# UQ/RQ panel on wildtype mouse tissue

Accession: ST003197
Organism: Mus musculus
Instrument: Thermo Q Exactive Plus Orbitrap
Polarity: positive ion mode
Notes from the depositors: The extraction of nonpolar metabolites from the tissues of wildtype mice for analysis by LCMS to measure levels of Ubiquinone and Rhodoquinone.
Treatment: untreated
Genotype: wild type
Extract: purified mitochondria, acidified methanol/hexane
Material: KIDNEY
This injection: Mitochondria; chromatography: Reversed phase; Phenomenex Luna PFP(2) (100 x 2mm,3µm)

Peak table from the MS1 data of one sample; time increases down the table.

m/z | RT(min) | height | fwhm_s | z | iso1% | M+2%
945.703 | 4.55 | 4.8e4 | 5 | - | - | -
644.499 | 4.56 | 1.5e5 | 5 | - | - | -
712.573 | 4.56 | 9.7e4 | 5 | - | - | -
896.736 | 4.56 | 9.4e4 | 4 | - | - | -
876.792 | 4.56 | 9.0e4 | 6 | - | - | -
855.611 | 4.56 | 8.3e4 | 6 | - | - | -
602.519 | 4.56 | 6.1e4 | 2 | - | - | -
943.717 | 4.56 | 5.8e4 | 7 | - | - | -
670.555 | 4.56 | 5.7e4 | 5 | - | - | -
915.709 | 4.56 | 5.4e4 | 6 | - | - | -
936.753 | 4.57 | 1.5e5 | 2 | - | - | -
624.595 | 4.57 | 9.8e4 | 7 | - | - | -
859.671 | 4.57 | 7.5e4 | 6 | - | - | -
752.661 | 4.57 | 6.8e4 | 6 | - | - | -
985.896 | 4.57 | 6.4e4 | 6 | - | - | -
611.619 | 4.57 | 6.3e4 | 6 | - | - | -
722.648 | 4.57 | 6.3e4 | 10 | - | - | -
708.634 | 4.57 | 5.5e4 | 8 | 1 | 65 | -
864.647 | 4.57 | 4.8e4 | 4 | - | - | -
773.597 | 4.58 | 8.0e4 | 5 | - | - | -
707.634 | 4.58 | 4.8e4 | 8 | - | - | -
829.556 | 4.58 | 4.2e4 | 5 | - | - | -
752.513 | 4.59 | 9.0e4 | 4 | 1 | 46 | -
876.627 | 4.59 | 6.9e4 | 10 | - | - | -
621.417 | 4.60 | 1.3e5 | 3 | - | - | -
680.612 | 4.60 | 9.8e4 | 8 | 1 | 43 | -
640.591 | 4.60 | 6.6e4 | 9 | - | - | -
866.722 | 4.60 | 6.1e4 | 9 | - | - | -
919.735 | 4.60 | 5.8e4 | 7 | - | - | -
609.577 | 4.60 | 5.7e4 | 4 | - | - | -
622.412 | 4.60 | 5.2e4 | 4 | - | - | -
678.599 | 4.60 | 5.1e4 | 9 | 1 | 68 | -
978.794 | 4.60 | 4.8e4 | 5 | - | - | -
724.646 | 4.60 | 4.6e4 | 7 | - | - | -
648.582 | 4.60 | 4.5e4 | 3 | - | - | -
638.436 | 4.60 | 4.5e4 | 4 | - | - | -
867.707 | 4.60 | 4.0e4 | 5 | - | - | -
724.506 | 4.61 | 1.5e5 | 2 | - | - | -
723.490 | 4.61 | 1.3e5 | 5 | - | - | -
600.574 | 4.61 | 1.1e5 | 5 | - | - | -
758.226 | 4.61 | 4.7e4 | 5 | - | - | -
685.217 | 4.61 | 4.1e4 | 4 | - | - | -
686.206 | 4.61 | 3.9e4 | 7 | - | - | -
604.539 | 4.62 | 1.4e5 | 6 | - | - | -
653.546 | 4.62 | 1.1e5 | 3 | - | - | -
764.663 | 4.62 | 7.1e4 | 6 | 1 | 52 | -
671.564 | 4.62 | 6.9e4 | 2 | - | - | -
830.687 | 4.62 | 5.9e4 | 6 | - | - | -
684.205 | 4.62 | 5.8e4 | 6 | - | - | -
815.662 | 4.62 | 4.7e4 | 4 | - | - | -
759.224 | 4.62 | 4.2e4 | 6 | - | - | -
636.592 | 4.63 | 1.5e5 | 3 | - | - | -
956.865 | 4.63 | 1.2e5 | 4 | - | - | -
960.767 | 4.63 | 9.4e4 | 5 | - | - | -
610.616 | 4.63 | 9.3e4 | 7 | - | - | -
608.581 | 4.63 | 8.5e4 | 6 | - | - | -
963.824 | 4.63 | 6.7e4 | 4 | - | - | -
839.643 | 4.63 | 5.9e4 | 4 | - | - | -
613.615 | 4.63 | 5.8e4 | 6 | - | - | -
921.796 | 4.63 | 5.5e4 | 3 | - | - | -
908.748 | 4.63 | 4.9e4 | 5 | - | - | -
823.706 | 4.63 | 4.0e4 | 6 | - | - | -
662.599 | 4.64 | 1.3e5 | 7 | - | - | -
813.640 | 4.64 | 1.1e5 | 3 | - | - | -
622.579 | 4.64 | 5.6e4 | 8 | - | - | -
741.460 | 4.65 | 6.7e4 | 3 | - | - | -
908.757 | 4.65 | 4.7e4 | 5 | - | - | -
769.566 | 4.66 | 8.2e4 | 4 | - | - | -
720.640 | 4.66 | 7.2e4 | 4 | - | - | -
682.629 | 4.66 | 6.3e4 | 4 | - | - | -
904.687 | 4.66 | 4.0e4 | 6 | - | - | -
611.538 | 4.67 | 1.1e5 | 3 | - | - | -
863.615 | 4.67 | 8.1e4 | 13 | - | - | -
858.668 | 4.67 | 7.8e4 | 4 | - | - | -
932.855 | 4.67 | 6.6e4 | 4 | - | - | -
631.469 | 4.67 | 5.8e4 | 2 | - | - | -
828.679 | 4.67 | 5.6e4 | 9 | - | - | -
607.568 | 4.67 | 5.4e4 | 7 | - | - | -
774.427 | 4.67 | 5.3e4 | 3 | - | - | -
712.593 | 4.67 | 5.0e4 | 4 | - | - | -
716.556 | 4.67 | 4.7e4 | 5 | - | - | -
672.513 | 4.67 | 4.6e4 | 3 | - | - | -
909.733 | 4.67 | 4.3e4 | 6 | - | - | -
997.742 | 4.67 | 3.9e4 | 6 | - | - | -
926.771 | 4.68 | 1.4e5 | 5 | 1 | 71 | -
615.585 | 4.68 | 1.3e5 | 3 | 1 | 37 | -
874.723 | 4.68 | 1.2e5 | 5 | - | - | -
916.747 | 4.68 | 1.0e5 | 4 | 1 | 70 | -
729.616 | 4.68 | 8.6e4 | 5 | - | - | -
656.531 | 4.68 | 7.0e4 | 4 | - | - | -
707.501 | 4.68 | 7.0e4 | 5 | - | - | -
799.658 | 4.68 | 6.4e4 | 7 | - | - | -
948.755 | 4.68 | 6.3e4 | 2 | - | - | -
848.654 | 4.68 | 6.3e4 | 3 | - | - | -
661.496 | 4.68 | 4.5e4 | 4 | - | - | -
756.536 | 4.68 | 4.3e4 | 5 | - | - | -
954.796 | 4.68 | 4.3e4 | 4 | - | - | -
695.554 | 4.68 | 4.3e4 | 6 | - | - | -
884.730 | 4.68 | 4.2e4 | 2 | - | - | -
860.636 | 4.69 | 1.5e5 | 2 | - | - | -
872.709 | 4.69 | 1.4e5 | 5 | - | - | -
629.564 | 4.69 | 1.3e5 | 3 | - | - | -
747.567 | 4.69 | 1.3e5 | 4 | - | - | -
742.625 | 4.69 | 1.0e5 | 2 | - | - | -
977.779 | 4.69 | 7.4e4 | 5 | - | - | -
778.685 | 4.69 | 7.2e4 | 8 | - | - | -
843.623 | 4.69 | 6.5e4 | 6 | - | - | -
773.587 | 4.69 | 6.3e4 | 2 | - | - | -
978.770 | 4.69 | 5.9e4 | 4 | - | - | -
935.740 | 4.69 | 5.6e4 | 4 | - | - | -
912.732 | 4.69 | 5.2e4 | 4 | - | - | -
766.684 | 4.69 | 4.4e4 | 4 | - | - | -
885.706 | 4.69 | 4.3e4 | 5 | - | - | -
892.687 | 4.70 | 1.6e5 | 7 | - | - | -
861.634 | 4.70 | 1.4e5 | 4 | - | - | -
814.666 | 4.70 | 1.1e5 | 11 | - | - | -
614.609 | 4.70 | 1.0e5 | 3 | - | - | -
920.715 | 4.70 | 9.2e4 | 7 | 1 | 76 | -
934.724 | 4.70 | 8.9e4 | 8 | - | - | -
779.686 | 4.70 | 6.0e4 | 5 | - | - | -
621.448 | 4.70 | 5.6e4 | 4 | - | - | -
894.704 | 4.70 | 4.8e4 | 5 | - | - | -
825.599 | 4.70 | 4.1e4 | 6 | - | - | -
625.478 | 4.71 | 1.3e5 | 3 | - | - | -
676.612 | 4.71 | 9.8e4 | 4 | 1 | 60 | -
634.453 | 4.71 | 9.7e4 | 24 | - | - | -
865.581 | 4.71 | 5.6e4 | 6 | - | - | -
861.488 | 4.71 | 5.2e4 | 9 | - | - | -
689.507 | 4.71 | 4.7e4 | 4 | - | - | -
613.606 | 4.71 | 3.9e4 | 5 | - | - | -
774.561 | 4.72 | 1.2e5 | 5 | - | - | -
694.490 | 4.72 | 6.9e4 | 5 | - | - | -
767.540 | 4.72 | 6.3e4 | 5 | - | - | -
809.358 | 4.72 | 3.9e4 | 4 | - | - | -
708.767 | 4.73 | 9.5e4 | 4 | - | - | -
681.287 | 4.73 | 7.7e4 | 5 | - | - | -
816.595 | 4.73 | 7.4e4 | 4 | - | - | -
649.435 | 4.73 | 6.8e4 | 7 | - | - | -
811.349 | 4.73 | 5.2e4 | 3 | - | - | -
807.404 | 4.74 | 1.5e5 | 3 | 1 | 80 | -
663.088 | 4.74 | 1.3e5 | 4 | 1 | 66 | -
806.405 | 4.74 | 9.8e4 | 3 | - | - | -
797.373 | 4.74 | 9.4e4 | 4 | - | - | -
681.677 | 4.74 | 9.0e4 | 5 | - | - | -
798.372 | 4.74 | 7.8e4 | 3 | - | - | -
633.413 | 4.74 | 7.0e4 | 5 | - | - | -
796.375 | 4.74 | 6.6e4 | 3 | - | - | -
662.953 | 4.74 | 6.6e4 | 3 | - | - | -
766.380 | 4.74 | 6.6e4 | 3 | - | - | -
702.621 | 4.74 | 6.0e4 | 4 | - | - | -
664.823 | 4.74 | 6.0e4 | 3 | - | - | -
716.544 | 4.74 | 5.9e4 | 10 | - | - | -
606.384 | 4.74 | 4.5e4 | 3 | - | - | -
980.793 | 4.74 | 4.4e4 | 12 | - | - | -
663.821 | 4.75 | 1.3e5 | 5 | 3 | 98 | -
648.423 | 4.75 | 1.2e5 | 5 | - | - | -
775.556 | 4.75 | 1.1e5 | 6 | - | - | -
704.398 | 4.75 | 4.5e4 | 3 | - | - | -
893.695 | 4.76 | 1.3e5 | 6 | - | - | -
706.497 | 4.76 | 1.1e5 | 5 | - | - | -
828.547 | 4.76 | 1.0e5 | 4 | - | - | -
772.526 | 4.76 | 9.4e4 | 5 | - | - | -
780.562 | 4.76 | 7.1e4 | 4 | 1 | 61 | -
841.513 | 4.76 | 6.4e4 | 5 | - | - | -
740.523 | 4.76 | 5.9e4 | 3 | - | - | -
957.726 | 4.76 | 4.7e4 | 10 | 1 | 87 | -
643.371 | 4.76 | 4.5e4 | 38 | - | - | -
907.709 | 4.77 | 1.1e5 | 5 | 1 | 48 | -
817.462 | 4.77 | 9.3e4 | 4 | - | - | -
820.590 | 4.77 | 8.7e4 | 6 | - | - | -
937.776 | 4.77 | 5.6e4 | 4 | - | - | -
786.499 | 4.77 | 4.6e4 | 3 | - | - | -
815.649 | 4.78 | 1.5e5 | 2 | - | - | -
847.575 | 4.78 | 1.3e5 | 4 | 1 | 64 | -
858.673 | 4.78 | 7.5e4 | 3 | - | - | -
895.724 | 4.78 | 7.2e4 | 7 | - | - | -
891.678 | 4.78 | 6.7e4 | 4 | - | - | -
805.572 | 4.78 | 6.0e4 | 4 | - | - | -
873.684 | 4.78 | 5.7e4 | 11 | - | - | -
945.705 | 4.78 | 5.6e4 | 4 | - | - | -
636.600 | 4.78 | 4.9e4 | 4 | 1 | 48 | -
761.206 | 4.78 | 4.0e4 | 4 | - | - | -
632.583 | 4.79 | 1.6e5 | 5 | 1 | 47 | -
758.559 | 4.79 | 9.7e4 | 7 | - | - | -
600.558 | 4.79 | 8.2e4 | 4 | 1 | 55 | -
658.600 | 4.79 | 7.9e4 | 4 | 1 | 57 | -
624.604 | 4.79 | 6.3e4 | 4 | - | - | -
788.634 | 4.79 | 6.1e4 | 9 | - | - | -
931.711 | 4.79 | 5.3e4 | 4 | - | - | -
930.731 | 4.79 | 5.2e4 | 4 | - | - | -
616.464 | 4.79 | 4.6e4 | 15 | - | - | -
817.602 | 4.79 | 4.4e4 | 10 | - | - | -
820.722 | 4.79 | 4.1e4 | 13 | 1 | 52 | -
860.648 | 4.80 | 6.6e4 | 4 | - | - | -
757.646 | 4.80 | 5.4e4 | 3 | - | - | -
694.632 | 4.80 | 5.0e4 | 7 | 1 | 47 | -
749.529 | 4.80 | 4.3e4 | 14 | - | - | -
716.639 | 4.80 | 4.0e4 | 4 | - | - | -
690.628 | 4.81 | 1.2e5 | 5 | - | - | -
686.420 | 4.81 | 1.2e5 | 2 | - | - | -
768.547 | 4.81 | 1.1e5 | 31 | - | - | -
685.575 | 4.81 | 1.1e5 | 3 | - | - | -
646.838 | 4.81 | 6.8e4 | 4 | - | - | -
628.387 | 4.81 | 6.0e4 | 3 | - | - | -
741.494 | 4.81 | 5.9e4 | 4 | - | - | -
926.760 | 4.81 | 5.0e4 | 2 | - | - | -
725.504 | 4.81 | 4.8e4 | 6 | - | - | -
764.691 | 4.81 | 4.6e4 | 4 | - | - | -
702.535 | 4.81 | 4.5e4 | 12 | - | - | -
728.571 | 4.82 | 1.3e5 | 6 | 1 | 59 | -
688.624 | 4.82 | 6.8e4 | 5 | 1 | 43 | -
881.706 | 4.82 | 6.5e4 | 3 | - | - | -
872.695 | 4.82 | 6.1e4 | 7 | - | - | -
886.670 | 4.82 | 6.0e4 | 3 | 1 | 70 | -
628.819 | 4.82 | 5.5e4 | 3 | - | - | -
748.534 | 4.82 | 5.5e4 | 10 | - | - | -
733.538 | 4.82 | 5.1e4 | 4 | - | - | -
660.591 | 4.82 | 4.5e4 | 2 | - | - | -
894.738 | 4.82 | 4.1e4 | 7 | - | - | -
614.480 | 4.82 | 3.9e4 | 24 | - | - | -
638.605 | 4.83 | 1.4e5 | 3 | 1 | 40 | -
616.572 | 4.83 | 1.1e5 | 4 | - | - | -
748.676 | 4.83 | 9.3e4 | 5 | 1 | 42 | -
784.561 | 4.83 | 7.4e4 | 4 | - | - | -
900.752 | 4.83 | 7.3e4 | 4 | - | - | -
818.609 | 4.83 | 7.2e4 | 10 | - | - | -
692.657 | 4.83 | 6.6e4 | 6 | 1 | 46 | -
791.547 | 4.84 | 1.5e5 | 10 | - | - | -
678.480 | 4.84 | 9.4e4 | 309 | - | - | -
615.582 | 4.84 | 8.7e4 | 11 | - | - | -
814.676 | 4.84 | 6.0e4 | 3 | - | - | -
742.630 | 4.84 | 5.6e4 | 6 | - | - | -
714.493 | 4.84 | 5.4e4 | 4 | - | - | -
746.558 | 4.84 | 5.3e4 | 13 | - | - | -
662.611 | 4.84 | 4.8e4 | 5 | - | - | -
778.709 | 4.84 | 4.5e4 | 10 | - | - | -
665.624 | 4.84 | 4.4e4 | 4 | - | - | -
899.748 | 4.84 | 4.3e4 | 7 | - | - | -
856.700 | 4.85 | 7.5e4 | 3 | 1 | 85 | 85
678.574 | 4.85 | 7.2e4 | 4 | 1 | 41 | -
796.666 | 4.85 | 4.3e4 | 6 | - | - | -
964.698 | 4.85 | 4.2e4 | 6 | - | - | -
817.455 | 4.86 | 9.8e4 | 7 | - | - | -
848.739 | 4.86 | 6.3e4 | 4 | - | - | -
774.440 | 4.86 | 6.0e4 | 10 | - | - | -
750.637 | 4.86 | 5.9e4 | 4 | - | - | -
936.772 | 4.86 | 5.3e4 | 4 | - | - | -
806.704 | 4.86 | 5.0e4 | 7 | - | - | -
927.750 | 4.86 | 4.7e4 | 6 | - | - | -
874.726 | 4.86 | 4.5e4 | 7 | - | - | -
899.741 | 4.86 | 4.4e4 | 23 | - | - | -
740.639 | 4.86 | 4.3e4 | 5 | 1 | 63 | -
724.617 | 4.86 | 4.2e4 | 9 | - | - | -
805.553 | 4.86 | 4.0e4 | 9 | - | - | -
784.572 | 4.87 | 7.5e4 | 4 | - | - | -
698.596 | 4.87 | 7.2e4 | 9 | - | - | -
672.626 | 4.87 | 6.8e4 | 7 | 1 | 53 | 27
935.726 | 4.87 | 5.7e4 | 10 | - | - | -
801.622 | 4.87 | 5.3e4 | 5 | - | - | -
614.574 | 4.88 | 7.8e4 | 4 | - | - | -
628.498 | 4.88 | 7.0e4 | 290 | - | - | -
944.733 | 4.88 | 5.1e4 | 6 | 1 | 74 | -
738.631 | 4.89 | 1.1e5 | 5 | 1 | 68 | -
659.493 | 4.89 | 5.5e4 | 4 | - | - | -
705.641 | 4.89 | 5.4e4 | 4 | - | - | -
901.737 | 4.89 | 5.3e4 | 16 | - | - | -
660.493 | 4.89 | 4.9e4 | 15 | - | - | -
775.577 | 4.89 | 4.0e4 | 6 | - | - | -
842.672 | 4.90 | 1.2e5 | 9 | - | - | -
704.648 | 4.90 | 1.1e5 | 3 | - | - | -
744.572 | 4.90 | 8.0e4 | 10 | 1 | 43 | -
722.607 | 4.90 | 7.8e4 | 2 | - | - | -
919.697 | 4.90 | 5.5e4 | 12 | 1 | 92 | -
847.640 | 4.90 | 5.4e4 | 6 | - | - | -
717.552 | 4.90 | 4.2e4 | 10 | 1 | 50 | 63
780.553 | 4.90 | 4.1e4 | 10 | 1 | 57 | -
929.734 | 4.90 | 4.1e4 | 8 | - | - | -
796.628 | 4.91 | 1.2e5 | 2 | - | - | -
870.667 | 4.91 | 9.9e4 | 5 | 1 | 68 | -
750.522 | 4.91 | 8.3e4 | 6 | - | - | -
757.594 | 4.91 | 8.0e4 | 3 | - | - | -
779.563 | 4.91 | 5.8e4 | 8 | - | - | -
928.743 | 4.91 | 4.8e4 | 7 | - | - | -
785.560 | 4.91 | 4.4e4 | 6 | - | - | -
684.664 | 4.91 | 4.3e4 | 2 | - | - | -
712.614 | 4.92 | 8.2e4 | 9 | 1 | 62 | -
882.724 | 4.92 | 6.4e4 | 9 | - | - | -
887.682 | 4.92 | 6.2e4 | 5 | - | - | -
915.716 | 4.92 | 5.1e4 | 14 | - | - | -
946.725 | 4.92 | 4.9e4 | 12 | 1 | 73 | -
613.624 | 4.92 | 4.6e4 | 7 | - | - | -
703.545 | 4.92 | 4.3e4 | 4 | - | - | -
729.560 | 4.92 | 4.0e4 | 4 | - | - | -
604.521 | 4.94 | 1.0e5 | 6 | 1 | 46 | -
888.689 | 4.94 | 6.9e4 | 3 | 1 | 71 | -
883.717 | 4.94 | 6.7e4 | 9 | - | - | -
892.639 | 4.94 | 5.6e4 | 5 | - | - | -
857.711 | 4.94 | 5.4e4 | 9 | - | - | -
699.602 | 4.94 | 5.1e4 | 5 | - | - | -
934.730 | 4.94 | 4.5e4 | 9 | - | - | -
921.733 | 4.94 | 4.5e4 | 15 | - | - | -
939.725 | 4.94 | 4.0e4 | 5 | - | - | -
797.612 | 4.95 | 1.0e5 | 2 | - | - | -
843.674 | 4.95 | 8.8e4 | 6 | - | - | -
682.616 | 4.95 | 4.7e4 | 12 | 1 | 57 | -
828.537 | 4.96 | 6.4e4 | 8 | - | - | -
880.724 | 4.96 | 5.8e4 | 4 | 1 | 67 | -
962.785 | 4.96 | 5.4e4 | 15 | - | - | -
960.746 | 4.96 | 4.5e4 | 20 | 1 | 72 | -
916.720 | 4.96 | 4.3e4 | 7 | - | - | -
831.698 | 4.96 | 4.2e4 | 7 | - | - | -
964.816 | 4.96 | 4.0e4 | 2 | - | - | -
752.528 | 4.97 | 7.6e4 | 7 | - | - | -
841.678 | 4.97 | 4.6e4 | 3 | - | - | -
796.541 | 4.97 | 4.6e4 | 2 | - | - | -
959.735 | 4.97 | 4.3e4 | 15 | - | - | -
654.645 | 4.98 | 1.5e5 | 4 | 1 | 47 | -
652.639 | 4.98 | 9.3e4 | 15 | 1 | 47 | -
686.642 | 4.98 | 7.1e4 | 4 | 1 | 62 | -
727.512 | 4.98 | 5.4e4 | 6 | - | - | -
897.728 | 4.98 | 5.1e4 | 14 | - | - | -
776.554 | 4.98 | 4.8e4 | 8 | - | - | -
925.745 | 4.98 | 4.1e4 | 5 | - | - | -
830.691 | 4.99 | 7.4e4 | 8 | - | - | -
804.534 | 4.99 | 3.9e4 | 5 | - | - | -
804.695 | 5.00 | 6.2e4 | 5 | 1 | 59 | -
718.666 | 5.00 | 4.9e4 | 6 | 1 | 60 | 49
746.566 | 5.00 | 4.5e4 | 4 | - | - | -
752.652 | 5.01 | 6.0e4 | 5 | - | - | -
778.681 | 5.01 | 5.6e4 | 4 | - | - | -
757.585 | 5.01 | 4.8e4 | 3 | - | - | -
685.539 | 5.02 | 1.1e5 | 4 | - | - | -
711.550 | 5.02 | 8.6e4 | 4 | - | - | -
634.461 | 5.02 | 7.3e4 | 2 | - | - | -
779.578 | 5.02 | 7.2e4 | 4 | - | - | -
943.758 | 5.02 | 5.7e4 | 9 | 1 | 79 | -
922.768 | 5.02 | 4.2e4 | 10 | - | - | -
647.458 | 5.03 | 7.9e4 | 2 | - | - | -
701.515 | 5.03 | 7.2e4 | 4 | - | - | -
969.764 | 5.03 | 4.3e4 | 4 | 1 | 73 | -
831.573 | 5.04 | 1.6e5 | 5 | - | - | -
772.519 | 5.04 | 9.9e4 | 13 | - | - | -
938.780 | 5.04 | 8.7e4 | 4 | - | - | -
883.711 | 5.04 | 7.2e4 | 7 | - | - | -
935.709 | 5.04 | 5.0e4 | 6 | - | - | -
977.720 | 5.04 | 4.8e4 | 6 | 1 | 57 | -
692.649 | 5.04 | 4.2e4 | 14 | - | - | -
937.748 | 5.05 | 9.5e4 | 3 | - | - | -
868.726 | 5.05 | 7.3e4 | 6 | - | - | -
726.630 | 5.05 | 6.3e4 | 8 | - | - | -
918.714 | 5.05 | 5.9e4 | 5 | - | - | -
852.728 | 5.05 | 5.1e4 | 6 | - | - | -
908.726 | 5.05 | 5.0e4 | 9 | - | - | -
633.111 | 5.05 | 5.0e4 | 4 | - | - | -
744.535 | 5.05 | 4.6e4 | 6 | - | - | -
912.750 | 5.06 | 1.6e5 | 5 | - | - | -
911.733 | 5.06 | 1.5e5 | 6 | - | - | -
886.746 | 5.06 | 1.1e5 | 9 | 1 | 64 | -
913.740 | 5.06 | 8.5e4 | 6 | - | - | -
631.111 | 5.06 | 8.2e4 | 4 | - | - | -
860.746 | 5.06 | 8.0e4 | 4 | - | - | -
865.688 | 5.06 | 7.6e4 | 7 | 1 | 57 | -
696.650 | 5.06 | 5.6e4 | 12 | 1 | 58 | -
882.720 | 5.06 | 5.6e4 | 4 | - | - | -
851.727 | 5.06 | 4.6e4 | 6 | - | - | -
702.535 | 5.06 | 4.1e4 | 27 | - | - | -
904.768 | 5.06 | 4.1e4 | 5 | 1 | 50 | -
731.576 | 5.06 | 4.0e4 | 5 | - | - | -
736.680 | 5.06 | 4.0e4 | 11 | 1 | 51 | -
678.646 | 5.06 | 4.0e4 | 7 | - | - | -
741.524 | 5.07 | 1.2e5 | 9 | - | - | -
740.521 | 5.07 | 1.1e5 | 10 | - | - | -
817.458 | 5.07 | 1.0e5 | 20 | - | - | -
885.725 | 5.07 | 9.2e4 | 12 | - | - | -
884.728 | 5.07 | 8.8e4 | 13 | - | - | -
642.604 | 5.07 | 8.4e4 | 4 | 1 | 40 | -
727.579 | 5.07 | 8.0e4 | 2 | - | - | -
909.723 | 5.07 | 6.5e4 | 19 | - | - | -
789.516 | 5.07 | 6.5e4 | 38 | - | - | -
825.682 | 5.07 | 6.4e4 | 4 | - | - | -
656.634 | 5.07 | 6.2e4 | 3 | 1 | 55 | -
774.426 | 5.07 | 5.9e4 | 23 | - | - | -
926.753 | 5.07 | 5.9e4 | 12 | - | - | -
927.744 | 5.07 | 5.5e4 | 10 | 1 | 85 | -
878.754 | 5.07 | 5.4e4 | 4 | - | - | -
753.519 | 5.07 | 5.3e4 | 13 | - | - | -
854.697 | 5.07 | 5.3e4 | 3 | - | - | -
955.714 | 5.07 | 5.2e4 | 6 | - | - | -
814.658 | 5.07 | 5.0e4 | 2 | - | - | -
834.726 | 5.07 | 5.0e4 | 7 | - | - | -
874.740 | 5.07 | 4.9e4 | 4 | - | - | -
794.698 | 5.07 | 4.9e4 | 2 | - | - | -
939.795 | 5.07 | 4.8e4 | 4 | - | - | -
820.737 | 5.07 | 4.7e4 | 6 | 1 | 73 | -
859.732 | 5.07 | 4.6e4 | 6 | - | - | -
806.700 | 5.07 | 4.3e4 | 12 | 1 | 52 | -
777.565 | 5.07 | 4.2e4 | 14 | - | - | -
889.668 | 5.07 | 4.2e4 | 10 | 1 | 89 | -
871.719 | 5.07 | 4.1e4 | 7 | - | - | -
872.720 | 5.07 | 4.0e4 | 10 | - | - | -
